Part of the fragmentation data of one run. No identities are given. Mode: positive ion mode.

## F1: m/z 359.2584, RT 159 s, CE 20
40-100% at m/z 109.1022.
10-40% at m/z 107.0883; 115.0539; 133.0300; 138.0613; 145.0619; 160.9838; 162.9595; 177.0975; 183.1745; 183.1834; 184.1788; 189.1595; 215.1730; 257.1881; 273.2176; 284.2009.
0-10% at m/z 105.0750; 148.1256; 177.0865; 212.1547; 241.1612.

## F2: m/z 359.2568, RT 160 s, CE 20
40-100% at m/z 125.0762; 136.1170; 184.1894; 303.2264.
10-40% at m/z 109.1015; 110.1005; 117.0712; 123.1127; 123.1205; 131.0455; 134.1013; 144.8330; 153.1285; 165.1615; 171.0812; 177.0930; 185.1266; 191.0638; 200.0797; 203.1640; 229.1997; 283.2008; 299.8704.

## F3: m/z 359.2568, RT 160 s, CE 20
40-100% at m/z 125.1028; 151.0832; 177.0868; 177.0947; 178.0896; 255.2063.
10-40% at m/z 109.0967; 109.1069; 121.0950; 131.0907; 135.0841; 137.0652; 137.1349; 153.0727; 173.1286; 183.1681; 183.1795; 184.1788; 185.0902; 215.1868; 221.2141; 301.1879; 338.2488.

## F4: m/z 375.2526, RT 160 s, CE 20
40-100% at m/z 145.0327; 177.0567.
10-40% at m/z 137.0611; 145.0203; 243.1374.
0-10% at m/z 117.0322; 146.0291; 149.0578; 203.0731.

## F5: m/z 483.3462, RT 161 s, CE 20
40-100% at m/z 137.0598.
10-40% at m/z 135.1153; 179.0554.
0-10% at m/z 107.0881; 138.0624; 347.2732; 483.3472.

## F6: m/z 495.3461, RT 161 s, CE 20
40-100% at m/z 137.0606.
10-40% at m/z 105.0749; 119.0882; 273.1552; 290.2224.
0-10% at m/z 107.0839; 120.0874; 121.1058; 121.1128; 151.0822; 152.0841; 171.1219; 178.0962; 179.0644; 179.0791; 203.1770; 205.1552; 207.1436; 209.1035; 229.1102; 229.1196; 285.2229; 296.2357; 323.1916; 339.2220; 339.2378; 363.2387; 364.2368.

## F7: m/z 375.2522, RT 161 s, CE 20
40-100% at m/z 145.0306; 177.0560.
10-40% at m/z 117.0326; 137.0598; 178.0578.
0-10% at m/z 109.0988; 111.0888; 143.0505; 146.0281; 175.0830; 189.0843.

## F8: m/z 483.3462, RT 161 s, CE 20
40-100% at m/z 137.0597.
10-40% at m/z 138.0627.
0-10% at m/z 107.0884; 109.1029; 135.1174; 155.1449; 483.3399.

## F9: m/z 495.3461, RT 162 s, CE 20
40-100% at m/z 137.0593.
10-40% at m/z 119.0842; 120.0942; 121.0976; 138.0683; 147.1196; 177.1623; 180.0827; 181.1492; 203.1738; 203.1853; 206.1567; 211.0767; 306.1902; 372.3120.
0-10% at m/z 134.1037; 146.0966; 151.0770; 163.0799; 164.0793; 177.0867; 179.0733; 185.0661; 187.1439; 188.1468; 191.1510; 340.2690; 359.2809.

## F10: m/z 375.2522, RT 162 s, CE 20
40-100% at m/z 177.0561.
10-40% at m/z 117.0316; 137.0627; 145.0296; 178.0601; 375.2559.
0-10% at m/z 109.1041; 117.0368; 118.0376; 149.0638; 177.0304; 203.0684; 357.2528.

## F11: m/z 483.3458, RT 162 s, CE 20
40-100% at m/z 137.0605.
10-40% at m/z 135.1186.
0-10% at m/z 107.0843; 483.3474.

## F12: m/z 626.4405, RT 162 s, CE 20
40-100% at m/z 137.0614; 276.1973; 626.4349.
10-40% at m/z 138.0693; 140.1420; 196.2123; 277.2011; 332.2578.
0-10% at m/z 138.0540; 177.0962; 278.2043; 333.2542; 346.8895; 470.2952; 512.3344.

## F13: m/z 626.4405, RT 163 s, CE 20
40-100% at m/z 137.0610; 332.2650; 626.4404.
10-40% at m/z 140.1422; 145.0750; 168.1719; 177.0942; 196.1995; 276.1908; 276.2033; 276.3405; 277.1971; 333.2570.
0-10% at m/z 138.0627; 179.0677; 194.1144; 196.2084; 263.2026; 277.1738; 291.2043; 470.2854.

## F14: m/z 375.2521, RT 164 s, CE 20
40-100% at m/z 145.0299; 177.0545.
10-40% at m/z 117.0342; 137.0631; 178.0606.
0-10% at m/z 109.1006; 143.0440; 171.0542; 175.0655; 225.1778; 225.1989; 357.2537; 359.2463; 375.2470.

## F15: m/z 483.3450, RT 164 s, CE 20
40-100% at m/z 137.0604.
10-40% at m/z 135.1180.
0-10% at m/z 107.0846; 385.2306.

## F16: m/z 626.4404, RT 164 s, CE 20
40-100% at m/z 137.0598; 626.4373.
10-40% at m/z 140.1480; 276.2011; 277.1972; 332.2567; 333.1974.
0-10% at m/z 135.0811; 138.0555; 138.0646; 139.0670; 141.1250; 163.0836; 177.0889; 179.0776; 196.2113; 196.2220; 197.2112; 282.7203; 291.1667; 318.8676; 333.2324; 333.2513.

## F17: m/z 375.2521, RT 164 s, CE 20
40-100% at m/z 145.0303; 177.0557.
10-40% at m/z 178.0522; 375.2567.
0-10% at m/z 103.0557; 109.0987; 117.0324; 134.0395; 137.0584; 146.0343; 149.0642; 179.0501; 203.0732; 225.1866; 261.2442; 357.2466.

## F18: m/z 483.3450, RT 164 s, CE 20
40-100% at m/z 137.0599.
10-40% at m/z 135.1189; 138.0632.
0-10% at m/z 109.0995; 483.3430.

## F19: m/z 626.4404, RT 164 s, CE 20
40-100% at m/z 137.0595; 626.4454.
10-40% at m/z 151.0735; 276.1925; 277.1883; 277.2085; 286.2500; 304.2276; 332.2684; 411.3682.
0-10% at m/z 122.0657; 138.0573; 138.0677; 145.0664; 177.0889; 177.0969; 179.0717; 183.0965; 196.2052; 206.1093; 236.2153; 331.2695; 332.2497; 333.2570; 338.3134; 470.3147; 478.2711; 526.3525.

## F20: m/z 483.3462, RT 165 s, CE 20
40-100% at m/z 137.0602.
0-10% at m/z 122.0349; 135.1183; 138.0628.

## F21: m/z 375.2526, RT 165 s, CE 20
40-100% at m/z 177.0553.
10-40% at m/z 145.0290; 149.0658; 375.2523.
0-10% at m/z 117.0338; 128.0620; 137.0609; 138.0652; 143.0460; 171.0513; 178.0638; 225.1850; 226.1758; 357.2318.

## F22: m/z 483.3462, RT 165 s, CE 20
40-100% at m/z 137.0594.
10-40% at m/z 138.0633.
0-10% at m/z 107.0881; 109.1032; 135.1165.

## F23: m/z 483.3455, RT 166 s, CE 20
40-100% at m/z 137.0597.
10-40% at m/z 135.1175.
0-10% at m/z 109.1030; 135.1081; 138.0642.

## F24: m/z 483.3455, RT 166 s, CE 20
40-100% at m/z 137.0600.
0-10% at m/z 107.0845; 109.1001; 135.1177; 138.0634; 155.1423.

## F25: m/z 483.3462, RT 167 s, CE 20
40-100% at m/z 137.0613.
0-10% at m/z 107.0872; 135.1129; 135.1216; 138.0634.

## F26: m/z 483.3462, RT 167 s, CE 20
40-100% at m/z 137.0603.
0-10% at m/z 107.0831; 135.1138; 138.0647.

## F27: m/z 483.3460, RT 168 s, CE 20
40-100% at m/z 137.0611.
10-40% at m/z 135.1161; 137.0682.
0-10% at m/z 137.0348; 138.0640; 483.3455.

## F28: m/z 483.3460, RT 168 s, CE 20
40-100% at m/z 137.0604.
10-40% at m/z 135.1168.
0-10% at m/z 107.0826; 109.1021; 135.1236; 137.1228; 138.0654; 165.0963; 333.2659.

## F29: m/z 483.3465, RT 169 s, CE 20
40-100% at m/z 137.0609.
10-40% at m/z 109.1043; 288.2743.
0-10% at m/z 107.0835; 108.0883; 135.1234; 138.0650; 155.1422; 287.2717; 305.3011.

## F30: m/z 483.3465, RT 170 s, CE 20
40-100% at m/z 137.0605.
10-40% at m/z 109.0962; 135.1151; 138.0639.
0-10% at m/z 107.0858; 133.0997; 147.1102; 265.2149; 277.2124; 296.0013; 333.2856; 394.2637; 483.3446.

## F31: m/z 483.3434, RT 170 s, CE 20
40-100% at m/z 137.0615.
10-40% at m/z 138.0629.
0-10% at m/z 107.0804; 109.0983; 151.0722; 228.1077; 328.7733; 465.3460.

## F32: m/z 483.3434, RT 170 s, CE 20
40-100% at m/z 137.0623.
10-40% at m/z 135.1107; 137.0507; 207.0940; 346.3055.
0-10% at m/z 109.0964; 135.1224; 137.1035; 138.0622; 145.1075; 179.0726; 193.0673; 331.2219; 343.2314.

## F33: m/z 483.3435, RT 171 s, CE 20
40-100% at m/z 137.0553; 137.0632.
10-40% at m/z 107.0882; 109.1008; 123.0830; 135.1182; 161.1223; 161.1350; 176.0975; 287.2659.
0-10% at m/z 109.1061; 117.0726; 138.0559; 138.0700; 149.1005; 150.0965; 152.1578; 153.1260; 155.1391; 168.8074; 177.1000; 212.0621; 249.2257; 301.1619; 311.1954; 329.2892; 347.3039; 466.3685.

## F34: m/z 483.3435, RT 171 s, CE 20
40-100% at m/z 137.0615; 245.2310.
10-40% at m/z 135.1166.
0-10% at m/z 107.0826; 135.1277; 138.0620; 151.0785; 163.0661; 347.2892.

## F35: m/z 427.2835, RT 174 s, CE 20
40-100% at m/z 145.0287; 177.0549.
10-40% at m/z 117.0335; 137.0594; 219.0675.
0-10% at m/z 149.0575; 151.0736; 175.0719; 177.0897; 178.0571.

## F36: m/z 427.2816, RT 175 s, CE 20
40-100% at m/z 145.0302; 177.0544.
10-40% at m/z 178.0601; 219.0657.
0-10% at m/z 109.0999; 117.0322; 137.0626; 146.0362.

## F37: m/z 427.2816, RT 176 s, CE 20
40-100% at m/z 145.0302; 177.0553.
10-40% at m/z 117.0352; 219.0649.
0-10% at m/z 146.0312; 178.0471; 178.0558; 220.0715.

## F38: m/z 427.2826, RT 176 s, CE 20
40-100% at m/z 145.0292; 177.0546.
10-40% at m/z 145.0213; 219.0663.
0-10% at m/z 117.0368; 146.0341; 178.0605.

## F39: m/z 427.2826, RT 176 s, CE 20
40-100% at m/z 145.0285; 177.0538.
10-40% at m/z 117.0336; 146.0312; 219.0680.
0-10% at m/z 118.0335; 149.0615; 178.0520; 178.0612; 427.2856.

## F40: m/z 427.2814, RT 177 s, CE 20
40-100% at m/z 145.0274; 177.0553.
10-40% at m/z 137.0598; 178.0565; 219.0665.
0-10% at m/z 111.0407; 117.0311; 146.0293; 151.1574; 220.0691.

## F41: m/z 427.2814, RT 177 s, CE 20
40-100% at m/z 145.0302; 177.0545.
10-40% at m/z 117.0369; 178.0554; 219.0659.
0-10% at m/z 107.9558; 117.0296; 133.1040; 137.0591; 178.0643.

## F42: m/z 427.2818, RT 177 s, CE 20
40-100% at m/z 145.0286; 177.0544.
10-40% at m/z 104.0503; 117.0394; 137.0525; 149.0683; 219.0650.
0-10% at m/z 105.0694; 106.0746; 121.1035; 150.0659; 178.0525; 217.1965.

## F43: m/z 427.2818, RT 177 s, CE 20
40-100% at m/z 145.0301; 177.0574.
10-40% at m/z 178.0574; 219.0683.
0-10% at m/z 137.0623; 146.0308; 149.0619; 153.0743; 291.2241.

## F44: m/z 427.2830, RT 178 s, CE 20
40-100% at m/z 145.0308; 177.0553.
10-40% at m/z 138.1263; 146.0299; 219.0637.
0-10% at m/z 121.0713; 123.1240; 178.0542; 178.0638; 218.8734.

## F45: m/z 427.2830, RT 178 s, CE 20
40-100% at m/z 145.0281; 177.0518.
10-40% at m/z 178.0597; 219.0641.
0-10% at m/z 117.0278; 117.0378; 137.0543; 144.9874; 147.1181; 149.0636; 177.0167.

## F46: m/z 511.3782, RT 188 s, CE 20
40-100% at m/z 137.0574.
10-40% at m/z 135.1163; 137.0656; 371.2526.
0-10% at m/z 105.0715; 109.1049; 138.0593; 177.0958; 179.0630; 239.2009; 456.2951; 493.3678.

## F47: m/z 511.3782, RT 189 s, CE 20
40-100% at m/z 137.0584.
10-40% at m/z 109.0986; 135.1201; 138.0601; 163.0650; 177.0572; 359.3019; 359.3638.
0-10% at m/z 107.0847; 108.0915; 135.1130; 138.0663; 159.0863; 178.1374; 187.1484; 217.0833; 253.2139; 293.2480; 315.3087; 343.2960; 371.2481; 383.2355.

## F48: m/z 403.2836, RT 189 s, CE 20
40-100% at m/z 145.0317; 177.0521.
10-40% at m/z 117.0318; 131.0399; 137.0619; 145.0216; 145.0669; 149.0607; 178.0598; 189.0956; 189.1611; 385.2855; 386.2802; 403.2870.
0-10% at m/z 109.0985; 109.1051; 117.0396; 137.1239; 138.0661; 150.0588; 176.9836; 185.0973; 187.0317; 191.1732; 214.1034; 361.2698; 385.3034; 386.2606.

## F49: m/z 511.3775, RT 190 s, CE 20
40-100% at m/z 137.0587.
10-40% at m/z 135.1071; 135.1179; 388.2697.
0-10% at m/z 107.0851; 119.0888; 131.0506; 138.0643; 227.1079; 253.2144; 319.2508; 339.2874; 493.3583.

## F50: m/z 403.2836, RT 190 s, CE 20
40-100% at m/z 177.0537.
10-40% at m/z 116.0654; 161.1324; 238.0874; 386.2946.
0-10% at m/z 119.0761; 137.0579; 137.0694; 145.0294; 146.0328; 184.1181; 185.0924; 189.1708; 193.0658; 274.0892.

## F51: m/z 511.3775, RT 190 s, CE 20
40-100% at m/z 137.0569.
10-40% at m/z 135.1223; 137.0661; 138.0614; 138.0697; 176.1554; 183.1743; 191.1089; 275.2739; 511.3818.
0-10% at m/z 105.0735; 107.0911; 109.0955; 109.1091; 111.1121; 119.0873; 138.0760; 163.0784; 177.1317; 279.1313; 283.1717; 325.1989; 361.3127; 375.3227.

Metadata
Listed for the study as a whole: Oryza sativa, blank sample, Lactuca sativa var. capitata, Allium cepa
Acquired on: Waters Xevo G2 Q-Tof
Run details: organism: Zingiber officinale; tissue: rhizome
Title: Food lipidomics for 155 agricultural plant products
